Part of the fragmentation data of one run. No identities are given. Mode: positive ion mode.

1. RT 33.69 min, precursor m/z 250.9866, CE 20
223.9753 100
241.9847 92
196.9651 65
250.9870 46

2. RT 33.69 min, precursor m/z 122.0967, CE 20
122.0959 100

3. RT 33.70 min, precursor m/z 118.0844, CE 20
72.0809 100

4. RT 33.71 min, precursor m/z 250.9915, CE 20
223.9754 100
241.9859 67
196.9638 56
250.9890 43

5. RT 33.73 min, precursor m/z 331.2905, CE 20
91.0537 100

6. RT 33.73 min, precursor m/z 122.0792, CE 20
122.0956 100

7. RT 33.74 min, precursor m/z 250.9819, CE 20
241.9870 100
223.9757 97
196.9642 59

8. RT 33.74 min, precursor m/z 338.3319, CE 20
90.0551 100

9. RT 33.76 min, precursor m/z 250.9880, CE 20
223.9759 100
241.9855 97
196.9643 85
250.9865 53

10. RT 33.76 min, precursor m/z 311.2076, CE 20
91.0545 100
149.0212 35

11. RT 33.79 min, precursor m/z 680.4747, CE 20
663.4554 100
664.4581 50
607.3920 26
665.4587 19

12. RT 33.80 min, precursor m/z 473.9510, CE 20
473.9560 100
464.9561 70

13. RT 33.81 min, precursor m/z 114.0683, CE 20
114.0660 100
70.0646 69

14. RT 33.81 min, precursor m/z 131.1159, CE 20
86.0963 100
89.0709 17

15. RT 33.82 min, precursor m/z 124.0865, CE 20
84.0440 100
122.0951 87

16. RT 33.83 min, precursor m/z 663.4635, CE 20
663.4540 100

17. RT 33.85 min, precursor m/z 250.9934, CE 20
223.9745 100
241.9868 76
196.9636 52

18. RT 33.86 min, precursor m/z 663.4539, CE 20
663.4458 100

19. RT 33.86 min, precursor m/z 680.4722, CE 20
663.4543 100
664.4583 53
607.3928 23
665.4637 12
608.3930 10

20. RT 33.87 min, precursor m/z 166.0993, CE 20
124.0863 100

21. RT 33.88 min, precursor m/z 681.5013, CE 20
663.4538 100
664.4593 57
607.3906 20
665.4562 11

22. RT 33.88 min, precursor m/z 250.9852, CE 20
223.9753 100
241.9873 77
196.9649 59
250.9858 38

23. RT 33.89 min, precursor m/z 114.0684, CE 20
114.0665 100
70.0649 87

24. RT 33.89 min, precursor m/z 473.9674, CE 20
464.9533 100

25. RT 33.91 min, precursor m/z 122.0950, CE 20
122.0960 100

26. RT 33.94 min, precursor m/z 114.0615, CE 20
70.0643 100

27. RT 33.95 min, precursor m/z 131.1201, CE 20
86.0962 100
89.0697 18

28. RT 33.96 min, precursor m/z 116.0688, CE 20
72.0807 100
70.0659 31
114.0655 16

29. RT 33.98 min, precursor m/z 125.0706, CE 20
125.0706 100
84.0447 67

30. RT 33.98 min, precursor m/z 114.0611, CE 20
70.0650 100

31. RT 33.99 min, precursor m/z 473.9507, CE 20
464.9571 100

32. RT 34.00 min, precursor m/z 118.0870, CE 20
72.0804 100

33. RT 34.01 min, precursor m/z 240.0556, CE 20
160.0942 100

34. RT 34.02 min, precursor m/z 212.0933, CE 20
212.0950 100

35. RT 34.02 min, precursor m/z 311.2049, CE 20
91.0539 100
311.2010 70
149.0211 51

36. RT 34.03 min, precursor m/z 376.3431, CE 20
341.3068 100

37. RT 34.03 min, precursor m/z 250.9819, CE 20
223.9754 100
241.9879 84
196.9652 58

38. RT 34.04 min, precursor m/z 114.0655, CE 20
114.0658 100
70.0656 55

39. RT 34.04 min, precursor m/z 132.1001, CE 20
86.0967 100

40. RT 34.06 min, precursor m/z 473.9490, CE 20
473.9559 100
464.9595 64
114.0654 52

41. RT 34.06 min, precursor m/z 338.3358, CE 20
90.0554 100

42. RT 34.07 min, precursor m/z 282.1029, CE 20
282.1002 100
73.0284 81

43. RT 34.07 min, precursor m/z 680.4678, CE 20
663.4581 100
664.4599 41
607.3879 19
665.4645 12
608.4081 7

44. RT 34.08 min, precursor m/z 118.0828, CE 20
72.0810 100

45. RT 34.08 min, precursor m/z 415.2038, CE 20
119.0849 100
135.0788 24

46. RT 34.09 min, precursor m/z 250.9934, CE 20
223.9763 100
196.9639 82
241.9859 61

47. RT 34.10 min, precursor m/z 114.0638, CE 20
114.0667 100
70.0652 93

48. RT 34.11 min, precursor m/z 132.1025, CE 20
86.0961 100

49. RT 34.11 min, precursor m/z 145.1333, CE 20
98.0960 100

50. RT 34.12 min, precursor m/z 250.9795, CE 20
223.9762 100
241.9862 77
196.9643 52

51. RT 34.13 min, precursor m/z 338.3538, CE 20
90.0546 100

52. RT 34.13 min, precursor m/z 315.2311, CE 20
91.0542 100
315.2309 52
149.0223 27

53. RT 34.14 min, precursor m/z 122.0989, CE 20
122.0957 100

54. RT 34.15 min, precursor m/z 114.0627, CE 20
70.0650 100
114.0655 94

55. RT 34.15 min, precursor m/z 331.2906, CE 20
91.0540 100

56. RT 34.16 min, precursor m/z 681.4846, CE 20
663.4542 100
664.4542 48
607.3893 22
665.4606 15
608.3892 8

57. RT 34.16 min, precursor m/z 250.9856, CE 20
223.9754 100
241.9860 97
196.9649 61
250.9869 41

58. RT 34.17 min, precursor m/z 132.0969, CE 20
86.0965 100
89.0704 19

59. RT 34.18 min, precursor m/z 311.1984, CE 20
91.0538 100
311.2024 42
149.0224 31

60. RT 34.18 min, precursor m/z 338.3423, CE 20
90.0561 100
338.3383 80

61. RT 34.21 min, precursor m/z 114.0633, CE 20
70.0652 100
114.0670 94

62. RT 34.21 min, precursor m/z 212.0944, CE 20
212.0932 100
168.0751 95

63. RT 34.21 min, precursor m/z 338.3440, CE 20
90.0549 100
338.3428 100

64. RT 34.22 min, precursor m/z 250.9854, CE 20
223.9752 100
241.9869 88
196.9650 85
250.9863 42

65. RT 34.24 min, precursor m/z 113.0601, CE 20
70.0647 100

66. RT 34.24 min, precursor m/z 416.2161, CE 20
119.0850 100

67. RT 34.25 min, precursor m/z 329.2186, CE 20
91.0544 100

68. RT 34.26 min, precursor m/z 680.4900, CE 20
663.4529 100
664.4608 51
607.3890 25
665.4672 11
608.3998 11

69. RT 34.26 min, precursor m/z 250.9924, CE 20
223.9756 100
241.9861 81
196.9641 58

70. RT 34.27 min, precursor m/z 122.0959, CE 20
122.0963 100

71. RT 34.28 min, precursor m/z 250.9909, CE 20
223.9752 100
241.9875 79
196.9650 50

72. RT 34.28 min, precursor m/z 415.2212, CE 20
119.0847 100

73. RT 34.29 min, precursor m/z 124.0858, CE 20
84.0451 100

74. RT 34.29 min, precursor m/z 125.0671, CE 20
125.0706 100

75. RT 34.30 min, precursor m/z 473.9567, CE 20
473.9571 100
464.9572 82

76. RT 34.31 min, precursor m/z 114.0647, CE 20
114.0659 100
70.0656 96

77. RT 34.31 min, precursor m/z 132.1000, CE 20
86.0966 100

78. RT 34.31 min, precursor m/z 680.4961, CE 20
663.4541 100
664.4557 58
607.3934 16
665.4589 13
608.3904 10

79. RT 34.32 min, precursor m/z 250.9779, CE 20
241.9858 100
223.9762 98
196.9643 72

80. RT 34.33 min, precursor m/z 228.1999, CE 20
95.0847 100
109.1014 56

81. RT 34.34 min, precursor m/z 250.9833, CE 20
223.9749 100
241.9866 72
196.9651 53
250.9871 37

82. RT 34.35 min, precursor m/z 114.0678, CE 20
70.0650 100
114.0662 71

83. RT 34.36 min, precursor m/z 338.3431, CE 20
90.0550 100
338.3415 86

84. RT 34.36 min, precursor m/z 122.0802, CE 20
122.0954 100

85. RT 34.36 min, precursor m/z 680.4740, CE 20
663.4541 100
664.4578 47
607.3948 19
665.4650 14

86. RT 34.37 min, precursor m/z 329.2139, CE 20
91.0539 100
149.0219 30

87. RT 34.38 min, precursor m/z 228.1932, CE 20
95.0855 100

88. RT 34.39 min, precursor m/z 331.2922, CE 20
91.0544 100
149.0222 59

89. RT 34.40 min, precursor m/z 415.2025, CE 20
119.0852 100

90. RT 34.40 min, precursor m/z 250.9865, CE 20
223.9754 100
241.9874 65
196.9642 56
250.9862 52

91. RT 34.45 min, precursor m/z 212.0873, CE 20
212.0936 100

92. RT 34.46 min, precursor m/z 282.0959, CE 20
73.0282 100

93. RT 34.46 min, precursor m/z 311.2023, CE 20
91.0543 100
311.1998 47
149.0216 34

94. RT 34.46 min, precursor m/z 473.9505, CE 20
473.9564 100

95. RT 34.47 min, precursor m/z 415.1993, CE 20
119.0850 100
135.0792 33

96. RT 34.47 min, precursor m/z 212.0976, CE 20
212.0942 100
89.0589 64

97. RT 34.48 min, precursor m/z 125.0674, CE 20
125.0692 100
108.0450 69

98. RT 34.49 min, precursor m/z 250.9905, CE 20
223.9760 100
241.9873 68
196.9640 54
250.9868 46

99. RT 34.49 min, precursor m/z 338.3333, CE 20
90.0546 100

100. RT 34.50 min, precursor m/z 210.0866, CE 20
89.0597 100

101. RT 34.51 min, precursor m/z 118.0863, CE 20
72.0807 100
70.0649 19

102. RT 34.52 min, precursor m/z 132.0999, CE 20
86.0963 100

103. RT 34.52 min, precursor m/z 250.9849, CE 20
241.9864 100
223.9750 98
196.9647 58
250.9870 47

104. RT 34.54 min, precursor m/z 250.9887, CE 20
223.9762 100
241.9861 90
250.9872 49
196.9649 47

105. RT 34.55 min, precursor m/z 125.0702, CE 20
125.0711 100

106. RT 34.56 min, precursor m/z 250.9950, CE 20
241.9864 100
223.9759 79
196.9653 59

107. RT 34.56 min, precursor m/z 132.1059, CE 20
86.0964 100

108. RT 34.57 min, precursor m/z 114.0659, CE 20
70.0653 100
114.0668 71

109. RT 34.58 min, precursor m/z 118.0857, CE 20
72.0809 100
70.0651 11

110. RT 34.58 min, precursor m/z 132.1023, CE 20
86.0963 100

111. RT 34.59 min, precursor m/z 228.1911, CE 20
95.0855 100
67.0551 48
109.1006 46

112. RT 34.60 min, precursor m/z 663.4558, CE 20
663.4552 100

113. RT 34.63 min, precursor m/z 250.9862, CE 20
223.9757 100
241.9865 72
250.9873 61
196.9650 47

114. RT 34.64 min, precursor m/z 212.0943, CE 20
212.0941 100

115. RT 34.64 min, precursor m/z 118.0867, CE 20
72.0809 100

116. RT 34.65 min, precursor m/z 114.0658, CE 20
114.0654 100
70.0647 90

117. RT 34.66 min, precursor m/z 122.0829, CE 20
84.0436 100
79.0540 90

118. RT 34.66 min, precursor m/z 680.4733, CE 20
663.4559 100
664.4573 48
607.3902 21
665.4603 15
608.3939 8

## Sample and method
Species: Homo sapiens
Acquired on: Bruker Impact II QqTOF
Method: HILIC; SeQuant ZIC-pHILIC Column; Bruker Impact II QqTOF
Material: serum
Clinical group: compensated NAFLD-related cirrhosis
This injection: chromatography: HILIC; SeQuant ZIC-pHILIC Column
Data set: Cirrhosis-related metabolomics study
Accession: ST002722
